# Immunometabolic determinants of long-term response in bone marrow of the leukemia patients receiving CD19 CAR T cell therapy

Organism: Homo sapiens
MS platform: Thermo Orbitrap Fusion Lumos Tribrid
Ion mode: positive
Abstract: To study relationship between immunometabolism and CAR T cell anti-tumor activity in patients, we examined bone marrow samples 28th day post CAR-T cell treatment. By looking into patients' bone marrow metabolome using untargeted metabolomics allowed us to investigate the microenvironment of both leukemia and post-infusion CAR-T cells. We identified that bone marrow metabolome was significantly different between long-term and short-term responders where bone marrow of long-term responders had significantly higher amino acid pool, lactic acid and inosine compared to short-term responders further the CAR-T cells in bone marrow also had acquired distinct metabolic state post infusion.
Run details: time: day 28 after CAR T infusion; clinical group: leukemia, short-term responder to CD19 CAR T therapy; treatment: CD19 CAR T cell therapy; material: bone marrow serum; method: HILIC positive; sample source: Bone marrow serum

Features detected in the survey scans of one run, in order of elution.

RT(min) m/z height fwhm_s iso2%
1.37 447.347 1.6e6 7 -
1.37 126.059 1.4e6 4 -
1.37 223.169 1.0e6 8 -
1.37 421.331 9.6e5 4 -
1.37 455.373 7.1e5 3 -
1.37 389.341 6.7e5 8 -
1.37 488.343 6.4e5 4 -
1.37 348.107 6.4e5 6 -
1.37 482.384 6.4e5 4 -
1.37 484.254 6.2e5 66 -
1.37 439.342 6.1e5 4 -
1.37 143.062 5.8e5 4 -
1.37 315.253 4.6e5 4 -
1.37 453.357 4.5e5 4 -
1.37 291.253 3.9e5 42 -
1.37 433.331 3.8e5 6 -
1.37 457.368 3.7e5 5 -
1.37 328.110 3.7e5 10 -
1.37 431.316 3.4e5 3 -
1.37 147.117 3.3e5 6 -
1.37 619.490 3.2e5 6 -
1.37 369.248 3.0e5 3 -
1.37 338.158 2.8e5 14 -
1.37 415.321 2.4e5 3 -
1.37 242.212 2.4e5 13 -
1.37 385.310 2.3e5 3 -
1.37 275.201 2.0e5 5 -
1.38 465.357 1.8e6 5 -
1.38 114.091 1.6e6 6 -
1.38 297.243 1.5e6 6 -
1.38 403.357 1.3e6 6 -
1.38 463.342 1.2e6 4 -
1.38 386.275 1.2e6 4 -
1.38 593.477 1.0e6 4 -
1.38 225.185 9.1e5 4 -
1.38 295.227 8.9e5 7 -
1.38 123.055 7.8e5 11 -
1.38 576.470 7.5e5 6 -
1.38 401.342 5.7e5 6 -
1.38 166.097 5.2e5 8 -
1.38 267.180 5.0e5 3 -
1.38 567.461 4.6e5 6 -
1.38 161.132 4.4e5 10 -
1.38 437.326 4.0e5 4 -
1.38 375.325 3.0e5 3 -
1.38 531.441 2.8e5 3 -
1.38 191.143 2.4e5 5 -
1.38 471.346 2.4e5 4 -
1.38 555.442 2.2e5 5 -
1.38 131.086 2.0e5 4 -
1.38 246.230 1.8e5 5 -
1.39 517.388 1.0e6 3 -
1.39 535.398 8.9e5 5 -
1.39 537.414 8.7e5 8 -
1.39 445.331 7.6e5 4 -
1.39 495.404 7.3e5 7 -
1.39 549.451 5.0e5 5 -
1.39 419.316 5.0e5 4 -
1.39 209.154 5.0e5 27 -
1.39 499.379 4.7e5 5 -
1.39 264.143 4.2e5 5 -
1.39 391.285 4.1e5 3 -
1.39 416.072 3.8e5 3 -
1.39 551.466 3.6e5 5 -
1.39 451.341 3.5e5 7 -
1.39 533.383 3.3e5 9 -
1.39 461.326 3.0e5 7 -
1.39 393.300 3.0e5 2 -
1.39 559.393 3.0e5 6 -
1.39 137.096 2.9e5 11 -
1.39 584.489 2.8e5 3 -
1.39 554.441 2.8e5 4 -
1.39 480.368 2.7e5 3 -
1.39 417.373 2.3e5 3 -
1.39 293.248 2.2e5 6 -
1.39 319.263 2.2e5 4 -
1.39 111.080 2.2e5 10 -
1.40 391.357 1.8e6 6 -
1.40 519.404 1.6e6 7 -
1.40 266.139 1.6e6 25 -
1.40 288.254 1.6e6 99 -
1.40 294.134 1.5e6 66 -
1.40 149.096 1.5e6 15 -
1.40 445.177 8.8e5 27 -
1.40 491.372 8.4e5 6 -
1.40 501.394 8.1e5 6 -
1.40 505.425 7.9e5 8 -
1.40 460.203 7.1e5 15 -
1.40 405.336 7.0e5 3 -
1.40 429.336 6.4e5 6 -
1.40 561.412 6.2e5 3 -
1.40 312.115 5.7e5 23 -
1.40 311.185 5.7e5 3 -
1.40 112.076 5.6e5 23 -
1.40 591.461 5.5e5 6 -
1.40 483.367 5.4e5 5 -
1.40 532.369 5.4e5 3 -
1.40 515.430 5.4e5 3 -
1.40 356.168 5.2e5 8 -
1.40 123.080 4.9e5 23 -
1.40 479.337 4.8e5 4 -
1.40 264.176 4.5e5 11 -
1.40 179.143 4.4e5 9 -
1.40 147.080 4.3e5 30 -
1.40 489.357 4.1e5 7 -
1.40 97.065 3.9e5 13 -
1.40 416.264 3.8e5 29 -
1.40 177.091 3.5e5 8 -
1.40 151.112 3.4e5 7 -
1.40 405.299 3.2e5 5 -
1.40 205.159 3.0e5 6 -
1.40 347.294 2.9e5 4 -
1.40 106.065 2.8e5 14 -
1.40 395.206 2.8e5 27 -
1.40 407.316 2.8e5 6 -
1.40 305.248 2.7e5 5 -
1.40 251.185 2.6e5 26 -
1.40 214.144 2.4e5 5 -
1.40 435.311 2.3e5 2 -
1.40 237.148 2.2e5 3 -
1.40 335.294 2.2e5 5 -
1.40 250.144 2.0e5 12 -
1.40 99.092 1.8e5 4 -
1.41 379.284 1.4e6 3 -
1.41 430.301 1.4e6 3 -
1.41 523.434 1.4e6 5 -
1.41 377.166 1.3e6 177 -
1.41 541.445 7.2e5 4 -
1.41 352.321 6.6e5 19 -
1.41 556.457 5.4e5 3 -
1.41 387.326 5.1e5 5 -
1.41 473.362 5.1e5 6 -
1.41 249.160 4.4e5 10 -
1.41 441.358 4.4e5 8 -
1.41 247.088 4.1e5 7 -
1.41 361.274 4.0e5 5 -
1.41 574.398 3.8e5 3 -
1.41 507.366 3.7e5 10 -
1.41 221.154 3.7e5 6 -
1.41 362.157 3.3e5 21 -
1.41 575.256 2.6e5 13 -
1.41 173.132 2.6e5 10 -
1.41 135.117 2.6e5 11 -
1.41 207.124 2.2e5 14 -
1.41 449.326 1.9e5 4 -
1.41 328.233 1.5e6 2 -
1.41 311.207 7.1e5 3 -
1.41 350.158 4.4e5 14 -
1.41 509.382 4.1e5 7 -
1.41 248.128 3.9e5 16 -
1.41 391.167 3.0e5 8 -
1.41 191.070 3.0e5 18 -
1.41 305.269 2.5e5 14 -
1.41 330.264 2.3e5 68 -
1.41 87.044 2.2e5 30 -
1.42 107.049 1.4e6 6 -
1.42 184.061 1.3e6 3 -
1.42 238.144 1.2e6 71 -
1.42 474.327 1.1e6 2 -
1.42 581.239 1.1e6 3 -
1.42 423.170 8.4e5 2 -
1.42 315.134 7.0e5 3 -
1.42 487.399 6.6e5 3 -
1.42 279.142 4.9e5 65 -
1.42 407.352 4.5e5 3 -
1.42 427.167 4.0e5 67 -
1.42 294.207 3.4e5 10 -
1.42 446.181 3.1e5 21 -
1.42 515.371 2.9e5 7 -
1.42 345.279 2.5e5 5 -
1.42 505.351 2.0e5 19 -
1.43 372.259 1.7e6 2 -
1.43 178.290 1.1e6 3 -
1.43 329.233 6.7e5 3 -
1.43 416.228 5.6e5 3 -
1.43 256.075 5.2e5 3 -
1.43 311.222 3.4e5 3 -
1.43 267.195 2.5e5 6 -
1.43 84.064 2.0e5 12 -
1.44 416.286 1.3e6 3 -
1.44 132.044 1.1e6 4 -
1.44 158.060 9.6e5 4 -
1.44 487.337 5.9e5 2 -
1.44 284.116 4.2e5 2 -
1.45 253.165 1.0e6 2 -
1.45 156.113 7.4e5 24 -
1.45 141.102 4.3e5 5 -
1.45 128.071 3.1e5 12 -
1.46 100.076 9.0e5 18 -
1.46 172.110 6.6e5 5 -
1.46 460.312 6.5e5 2 -
1.46 498.379 4.4e5 6 -
1.46 459.368 3.6e5 3 -
1.46 336.326 3.2e5 24 -
1.46 108.081 3.1e5 12 -
1.46 155.084 2.3e5 3 -
1.46 392.126 2.1e5 6 -
1.46 680.479 2.0e5 12 -
1.47 124.087 1.5e6 2 -
1.47 80.049 1.4e6 5 -
